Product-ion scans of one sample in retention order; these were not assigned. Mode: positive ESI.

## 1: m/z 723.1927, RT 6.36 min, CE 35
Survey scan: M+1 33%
# Mass, RelativeIntensity
501.2038, 0.61
679.9412, 0.64
705.3305, 1.00

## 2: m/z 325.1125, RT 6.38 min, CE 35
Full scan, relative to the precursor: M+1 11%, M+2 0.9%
# Mass, RelativeIntensity
127.1305, 0.10
145.0828, 0.12
162.9244, 0.19
199.1098, 0.02
216.9390, 0.03
223.1643, 0.03
247.1080, 0.04
252.9905, 0.11
258.0031, 0.03
258.8368, 0.16
268.1517, 0.20
269.1419, 0.08
270.9884, 0.35
288.2469, 0.25
288.8901, 1.00
307.1672, 0.10

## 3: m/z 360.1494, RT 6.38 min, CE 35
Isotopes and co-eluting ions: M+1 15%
# Mass, RelativeIntensity
127.0786, 0.04
144.9269, 0.04
163.0226, 0.06
180.0714, 0.08
198.1417, 0.04
258.9512, 0.04
276.8047, 0.04
288.9607, 0.17
307.0437, 0.07
324.2630, 0.26
324.9034, 1.00
342.2190, 0.10
342.8281, 0.47

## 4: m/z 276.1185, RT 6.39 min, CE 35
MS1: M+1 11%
# Mass, RelativeIntensity
130.0879, 0.31
147.0665, 1.00
259.0423, 0.02

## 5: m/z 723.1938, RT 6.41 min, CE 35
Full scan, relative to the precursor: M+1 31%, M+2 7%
# Mass, RelativeIntensity
666.4426, 1.00

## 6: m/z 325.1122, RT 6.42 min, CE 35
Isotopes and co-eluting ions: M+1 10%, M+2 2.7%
# Mass, RelativeIntensity
127.0981, 0.10
145.0958, 0.14
162.9392, 0.20
216.8895, 0.02
222.9336, 0.05
247.0811, 0.04
252.9944, 0.12
258.0171, 0.02
258.7664, 0.16
268.1722, 0.26
269.1959, 0.11
270.9758, 0.29
288.1806, 0.18
288.8458, 1.00
307.1351, 0.09

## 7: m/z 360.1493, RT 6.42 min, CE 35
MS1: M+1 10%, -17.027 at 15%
# Mass, RelativeIntensity
144.9947, 0.03
163.1183, 0.03
180.0809, 0.07
198.1082, 0.06
259.1287, 0.02
276.7354, 0.05
288.9103, 0.16
307.0699, 0.07
324.0658, 0.15
324.9315, 1.00
342.1057, 0.13
342.8312, 0.54

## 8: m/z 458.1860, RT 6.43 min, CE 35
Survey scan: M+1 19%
# Mass, RelativeIntensity
162.9773, 0.35
289.0106, 1.00
295.7542, 0.59
354.1238, 0.16
398.0501, 0.43
428.1064, 0.54
439.8302, 0.55

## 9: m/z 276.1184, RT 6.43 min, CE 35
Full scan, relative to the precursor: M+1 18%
# Mass, RelativeIntensity
130.0640, 0.32
147.0909, 1.00
259.0345, 0.03

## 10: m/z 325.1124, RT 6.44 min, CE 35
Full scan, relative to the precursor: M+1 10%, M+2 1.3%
# Mass, RelativeIntensity
127.0990, 0.10
144.9314, 0.14
163.0304, 0.20
199.0313, 0.02
217.0053, 0.03
223.0774, 0.04
229.0712, 0.02
247.0345, 0.04
253.1628, 0.09
258.2291, 0.07
259.0460, 0.12
268.1372, 0.19
269.1194, 0.08
271.0435, 0.32
288.1738, 0.18
288.8602, 1.00
307.0778, 0.10

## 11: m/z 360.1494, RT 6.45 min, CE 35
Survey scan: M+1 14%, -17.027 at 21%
# Mass, RelativeIntensity
127.0402, 0.04
145.0345, 0.03
163.0326, 0.05
180.0204, 0.04
198.1555, 0.05
258.8242, 0.04
289.1664, 0.07
306.7239, 0.11
323.3384, 0.03
324.7076, 1.00
342.0379, 0.10
342.8739, 0.51

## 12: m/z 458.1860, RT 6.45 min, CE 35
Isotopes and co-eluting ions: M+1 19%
# Mass, RelativeIntensity
277.9708, 0.29
295.0464, 0.54
295.9034, 0.93
441.0376, 0.30
443.1307, 1.00

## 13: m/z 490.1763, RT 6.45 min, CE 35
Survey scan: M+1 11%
# Mass, RelativeIntensity
148.1252, 1.00
309.9461, 0.07
325.0405, 0.02
327.7991, 0.05

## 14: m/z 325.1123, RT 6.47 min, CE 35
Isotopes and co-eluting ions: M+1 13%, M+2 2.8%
# Mass, RelativeIntensity
127.0446, 0.13
145.0795, 0.16
162.9612, 0.26
216.9192, 0.04
223.1327, 0.02
229.1122, 0.02
247.0403, 0.06
253.0333, 0.11
258.1974, 0.03
258.9359, 0.14
268.1380, 0.21
269.1430, 0.10
270.9597, 0.33
287.2043, 0.02
288.2743, 0.22
288.9958, 1.00
306.9656, 0.09

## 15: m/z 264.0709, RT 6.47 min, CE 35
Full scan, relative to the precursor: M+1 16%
# Mass, RelativeIntensity
200.1279, 0.02
228.0691, 0.21
246.0540, 1.00

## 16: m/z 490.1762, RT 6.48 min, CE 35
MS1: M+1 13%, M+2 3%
# Mass, RelativeIntensity
148.1494, 1.00
288.9935, 0.02
310.1257, 0.04
324.8415, 0.03

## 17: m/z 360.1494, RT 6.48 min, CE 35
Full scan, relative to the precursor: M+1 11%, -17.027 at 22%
# Mass, RelativeIntensity
127.1391, 0.05
145.0950, 0.04
163.0844, 0.03
180.0699, 0.06
198.0803, 0.05
258.8029, 0.03
276.2812, 0.03
276.9772, 0.03
288.8839, 0.14
307.0406, 0.07
323.9775, 0.11
324.7748, 1.00
342.7685, 0.60

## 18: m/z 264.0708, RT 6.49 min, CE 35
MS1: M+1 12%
# Mass, RelativeIntensity
200.1564, 0.03
228.1006, 0.21
246.0387, 1.00

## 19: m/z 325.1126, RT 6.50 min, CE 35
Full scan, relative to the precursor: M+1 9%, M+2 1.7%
# Mass, RelativeIntensity
127.0966, 0.03
145.1407, 0.06
162.9958, 0.08
212.1480, 0.04
213.1992, 0.03
252.8800, 0.06
259.1185, 0.03
268.2219, 1.00
269.2881, 0.62
271.0750, 0.11
282.1232, 0.04
289.0988, 0.23
307.0238, 0.05

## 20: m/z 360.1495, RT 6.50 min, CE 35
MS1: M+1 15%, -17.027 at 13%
# Mass, RelativeIntensity
127.0742, 0.03
144.9643, 0.06
162.8820, 0.07
180.0326, 0.06
198.1308, 0.05
258.7595, 0.05
276.8940, 0.03
288.8079, 0.17
306.8516, 0.12
324.2349, 0.29
324.9622, 1.00
342.1357, 0.18
342.8919, 0.52

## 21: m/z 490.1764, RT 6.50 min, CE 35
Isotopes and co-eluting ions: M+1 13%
# Mass, RelativeIntensity
148.0543, 1.00
310.2701, 0.03

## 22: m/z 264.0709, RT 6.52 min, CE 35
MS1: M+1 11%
# Mass, RelativeIntensity
200.1738, 0.03
228.0370, 0.19
246.0919, 1.00

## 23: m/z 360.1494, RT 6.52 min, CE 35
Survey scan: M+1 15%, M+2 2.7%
# Mass, RelativeIntensity
127.0447, 0.04
145.1217, 0.03
163.0688, 0.04
180.0965, 0.06
198.0844, 0.07
258.8404, 0.03
288.1632, 0.02
288.9529, 0.14
306.8579, 0.11
324.1188, 0.17
324.9064, 1.00
342.2634, 0.16
342.9406, 0.47

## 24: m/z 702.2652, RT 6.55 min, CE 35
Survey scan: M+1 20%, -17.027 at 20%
# Mass, RelativeIntensity
362.0035, 0.34
683.7092, 1.00
684.4422, 0.97
685.1868, 0.37
687.9715, 0.76

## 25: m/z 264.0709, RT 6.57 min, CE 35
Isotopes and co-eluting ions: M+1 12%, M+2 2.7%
# Mass, RelativeIntensity
200.0929, 0.04
228.0525, 0.20
246.0225, 1.00

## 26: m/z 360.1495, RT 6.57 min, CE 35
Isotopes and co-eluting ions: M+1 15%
# Mass, RelativeIntensity
127.0570, 0.04
145.0124, 0.02
163.0239, 0.06
180.1023, 0.06
198.0611, 0.07
258.8687, 0.04
276.7106, 0.05
288.9803, 0.14
306.8792, 0.08
324.1558, 0.20
324.8713, 1.00
342.1916, 0.16
342.9479, 0.40

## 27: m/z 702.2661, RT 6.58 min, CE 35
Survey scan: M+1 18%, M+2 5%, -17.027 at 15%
# Mass, RelativeIntensity
199.0860, 0.32
540.2719, 0.51
683.5722, 1.00

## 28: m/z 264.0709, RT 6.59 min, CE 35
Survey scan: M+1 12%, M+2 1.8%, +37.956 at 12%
# Mass, RelativeIntensity
200.0132, 0.03
228.0739, 0.21
246.0305, 1.00

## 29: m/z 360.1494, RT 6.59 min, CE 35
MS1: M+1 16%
# Mass, RelativeIntensity
127.1180, 0.04
144.9964, 0.04
163.0640, 0.05
180.0803, 0.07
198.1327, 0.07
259.0755, 0.03
276.8071, 0.04
288.2765, 0.03
289.0814, 0.12
306.1724, 0.03
306.9259, 0.08
324.2233, 0.18
324.8565, 1.00
342.7575, 0.54

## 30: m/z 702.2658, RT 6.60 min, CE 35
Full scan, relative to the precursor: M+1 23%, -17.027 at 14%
# Mass, RelativeIntensity
372.1758, 0.59
397.0007, 0.16
420.3348, 0.30
503.5020, 0.16
521.4020, 0.07
522.1005, 0.12
569.2750, 0.23
639.4542, 0.55
684.1633, 0.11
685.4714, 1.00

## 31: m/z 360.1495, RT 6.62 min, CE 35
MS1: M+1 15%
# Mass, RelativeIntensity
127.1148, 0.04
145.0224, 0.04
163.0618, 0.05
180.0178, 0.13
198.1960, 0.06
259.0178, 0.03
276.3185, 0.03
288.2667, 0.02
289.0464, 0.13
306.2721, 0.05
307.0462, 0.09
324.3552, 0.27
325.0398, 1.00
342.2143, 0.24
342.9026, 0.51

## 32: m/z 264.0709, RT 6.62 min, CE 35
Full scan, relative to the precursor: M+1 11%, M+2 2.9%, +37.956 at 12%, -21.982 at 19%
# Mass, RelativeIntensity
134.0913, 0.02
200.0513, 0.03
228.0149, 0.23
246.0054, 1.00

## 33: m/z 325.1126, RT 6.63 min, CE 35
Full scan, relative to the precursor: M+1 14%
# Mass, RelativeIntensity
162.9871, 0.03
212.1474, 0.04
268.1403, 1.00
269.1631, 0.37
282.0747, 0.02
289.0123, 0.06
306.8959, 0.04

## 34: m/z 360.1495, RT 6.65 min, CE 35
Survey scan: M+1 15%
# Mass, RelativeIntensity
127.1045, 0.05
145.0247, 0.04
163.0062, 0.04
180.0396, 0.10
198.1100, 0.08
258.9478, 0.03
276.1476, 0.02
276.8758, 0.04
288.8282, 0.15
307.1096, 0.06
324.3228, 0.27
325.0280, 1.00
342.1971, 0.20
342.9507, 0.48

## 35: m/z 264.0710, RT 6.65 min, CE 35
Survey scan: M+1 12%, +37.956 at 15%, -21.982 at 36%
# Mass, RelativeIntensity
200.1691, 0.05
218.2173, 0.02
228.0738, 0.30
245.2492, 0.09
246.0934, 1.00

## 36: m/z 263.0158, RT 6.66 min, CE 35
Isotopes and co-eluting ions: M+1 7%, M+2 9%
# Mass, RelativeIntensity
134.1367, 0.22
148.0746, 0.04
185.0790, 0.10
202.9984, 0.05
217.0368, 0.08
226.9687, 0.29
227.9660, 0.15
244.9965, 1.00
246.1106, 0.04

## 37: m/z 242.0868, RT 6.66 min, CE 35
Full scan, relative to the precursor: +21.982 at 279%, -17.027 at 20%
# Mass, RelativeIntensity
152.1300, 0.04
156.1451, 0.03
180.1440, 0.07
188.9693, 0.15
198.1247, 0.18
206.1866, 0.04
206.8940, 0.14
224.0988, 1.00
224.9514, 0.37

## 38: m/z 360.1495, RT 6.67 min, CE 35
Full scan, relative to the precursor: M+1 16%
# Mass, RelativeIntensity
127.1463, 0.04
145.0474, 0.03
163.0132, 0.04
180.0273, 0.11
198.0992, 0.11
258.7275, 0.04
276.7067, 0.06
288.3173, 0.05
289.0691, 0.10
307.2646, 0.03
324.2197, 0.26
324.8775, 1.00
342.3286, 0.21
342.9781, 0.45

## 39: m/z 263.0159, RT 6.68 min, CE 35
# Mass, RelativeIntensity
134.1106, 0.14
148.0841, 0.03
185.0671, 0.11
203.0420, 0.06
217.1550, 0.06
226.9640, 0.20
228.0704, 0.11
245.0009, 1.00
246.0602, 0.04

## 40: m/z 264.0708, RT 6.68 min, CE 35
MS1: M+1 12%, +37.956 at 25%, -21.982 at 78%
# Mass, RelativeIntensity
197.9995, 0.02
200.1832, 0.08
216.0387, 0.03
218.1541, 0.03
228.0098, 0.30
246.0378, 1.00

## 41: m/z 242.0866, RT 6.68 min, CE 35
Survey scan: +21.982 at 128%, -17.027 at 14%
# Mass, RelativeIntensity
156.0686, 0.07
180.0941, 0.18
188.9264, 0.16
198.1523, 0.42
206.8790, 0.16
223.9886, 1.00
224.9393, 0.48

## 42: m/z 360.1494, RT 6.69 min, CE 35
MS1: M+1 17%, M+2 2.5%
# Mass, RelativeIntensity
127.0794, 0.03
145.1443, 0.03
163.0665, 0.04
180.0805, 0.09
189.0043, 0.02
198.0704, 0.09
258.7360, 0.03
276.9431, 0.02
289.0953, 0.08
306.1096, 0.05
306.9901, 0.06
324.7457, 1.00
342.1452, 0.09
342.8840, 0.44

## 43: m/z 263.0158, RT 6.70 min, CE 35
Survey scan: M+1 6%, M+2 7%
# Mass, RelativeIntensity
134.1205, 0.08
148.0949, 0.06
185.1600, 0.09
198.9527, 0.05
203.0884, 0.11
216.9801, 0.03
227.0719, 0.18
228.1181, 0.10
245.1300, 1.00
246.1529, 0.04

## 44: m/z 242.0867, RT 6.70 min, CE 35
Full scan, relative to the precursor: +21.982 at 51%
# Mass, RelativeIntensity
152.1593, 0.15
156.1307, 0.14
180.1201, 0.32
189.0232, 0.13
198.1785, 0.74
206.2098, 0.02
206.9365, 0.12
224.0403, 1.00
224.9756, 0.39

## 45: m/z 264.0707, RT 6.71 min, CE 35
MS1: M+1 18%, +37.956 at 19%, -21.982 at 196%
# Mass, RelativeIntensity
174.0248, 0.03
198.1409, 0.06
200.1674, 0.08
204.1788, 0.03
209.9516, 0.02
216.0825, 0.06
228.1849, 0.44
229.0923, 0.04
246.0216, 1.00

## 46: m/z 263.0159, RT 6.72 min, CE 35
# Mass, RelativeIntensity
134.0712, 0.06
185.1077, 0.09
199.0816, 0.02
203.0208, 0.04
217.2045, 0.07
227.0314, 0.26
228.1425, 0.09
245.0837, 1.00
246.0496, 0.04

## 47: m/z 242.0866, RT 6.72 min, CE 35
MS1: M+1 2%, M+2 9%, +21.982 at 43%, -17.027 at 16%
# Mass, RelativeIntensity
110.1391, 0.16
138.0350, 0.02
152.1240, 0.21
156.1194, 0.18
180.0837, 0.36
188.9504, 0.12
198.1077, 0.96
205.9712, 0.03
206.9916, 0.14
224.0428, 1.00
224.9760, 0.42

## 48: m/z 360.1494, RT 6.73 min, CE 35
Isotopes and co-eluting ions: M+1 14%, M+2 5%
# Mass, RelativeIntensity
144.9983, 0.03
163.1218, 0.03
180.1181, 0.06
189.1858, 0.02
198.1268, 0.06
276.8086, 0.02
288.8472, 0.11
306.8832, 0.06
324.7980, 1.00
342.0032, 0.09
342.9293, 0.47

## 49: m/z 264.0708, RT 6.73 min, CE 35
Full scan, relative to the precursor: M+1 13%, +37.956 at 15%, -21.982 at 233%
# Mass, RelativeIntensity
133.9512, 0.03
174.1558, 0.03
186.1475, 0.04
200.0975, 0.10
210.0580, 0.04
216.0491, 0.05
217.9914, 0.09
228.0701, 0.44
229.1323, 0.05
246.1024, 1.00
247.0651, 0.02

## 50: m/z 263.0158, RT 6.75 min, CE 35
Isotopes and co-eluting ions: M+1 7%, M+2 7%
# Mass, RelativeIntensity
129.1338, 0.06
130.1287, 0.14
134.0312, 0.07
147.0763, 0.18
148.0822, 0.06
185.1084, 0.05
199.1931, 0.03
203.0826, 0.06
209.1760, 0.03
217.0834, 0.16
227.1144, 0.29
228.1272, 0.12
245.1290, 1.00
245.9835, 0.02

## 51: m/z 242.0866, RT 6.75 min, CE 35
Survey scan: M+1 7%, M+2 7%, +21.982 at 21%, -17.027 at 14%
# Mass, RelativeIntensity
110.1167, 0.18
138.0343, 0.02
152.1735, 0.20
156.1275, 0.19
180.1784, 0.39
189.0659, 0.13
198.1199, 1.00
206.8135, 0.13
224.0069, 0.97
224.8810, 0.38

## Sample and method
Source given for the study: Brassica oleracea var. capitata
MS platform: LTQ-FT (Thermo Fisher Scientific)
Run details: tissue: leaf; cultivar: Kinkei201gou; organism: Brassica oleracea var. capitata
Project: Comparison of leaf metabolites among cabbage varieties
